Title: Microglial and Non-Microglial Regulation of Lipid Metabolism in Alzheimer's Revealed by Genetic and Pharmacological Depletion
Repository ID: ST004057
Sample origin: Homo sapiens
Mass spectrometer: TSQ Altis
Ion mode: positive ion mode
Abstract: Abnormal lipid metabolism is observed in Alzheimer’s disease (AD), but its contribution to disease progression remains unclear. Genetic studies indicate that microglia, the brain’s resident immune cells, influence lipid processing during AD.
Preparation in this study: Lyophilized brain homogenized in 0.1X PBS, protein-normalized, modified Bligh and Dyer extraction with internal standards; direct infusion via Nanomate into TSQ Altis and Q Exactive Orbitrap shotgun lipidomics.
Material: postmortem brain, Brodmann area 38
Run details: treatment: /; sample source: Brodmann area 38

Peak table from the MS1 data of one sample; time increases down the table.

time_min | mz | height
6.69 | 998.1 | 1.9e5
6.69 | 878.9 | 1.8e5
6.71 | 971.6 | 2.3e5
6.71 | 994.7 | 1.9e5
6.71 | 969.1 | 1.8e5
6.71 | 881.1 | 1.5e5
6.72 | 953.6 | 2.6e5
6.73 | 612.6 | 2.7e5
6.73 | 922.0 | 2.5e5
6.73 | 978.0 | 1.7e5
6.75 | 896.8 | 2.7e5
6.75 | 865.1 | 2.5e5
6.76 | 685.3 | 2.6e5
6.76 | 615.9 | 2.5e5
6.76 | 878.0 | 2.1e5
6.77 | 910.8 | 2.6e5
6.79 | 610.0 | 2.7e5
6.79 | 903.1 | 2.7e5
6.79 | 731.8 | 2.7e5
6.79 | 900.9 | 2.3e5
6.80 | 644.2 | 2.6e5
6.80 | 896.2 | 2.5e5
6.81 | 912.1 | 2.3e5
6.81 | 991.4 | 2.2e5
6.81 | 936.9 | 2.1e5
6.81 | 729.8 | 2.1e5
6.81 | 956.0 | 2.1e5
6.83 | 879.9 | 2.1e5
6.84 | 966.9 | 2.3e5
6.84 | 995.9 | 2.1e5
6.85 | 628.0 | 2.7e5
6.85 | 891.7 | 2.2e5
6.85 | 702.4 | 2.1e5
6.87 | 825.0 | 2.7e5
6.87 | 958.1 | 2.2e5
6.87 | 910.1 | 1.6e5
6.88 | 882.0 | 2.5e5
6.88 | 720.1 | 2.3e5
6.88 | 997.1 | 1.5e5
6.89 | 942.3 | 1.9e5
6.92 | 909.2 | 2.6e5
6.92 | 893.8 | 2.3e5
6.93 | 920.1 | 2.3e5
6.93 | 939.0 | 1.8e5
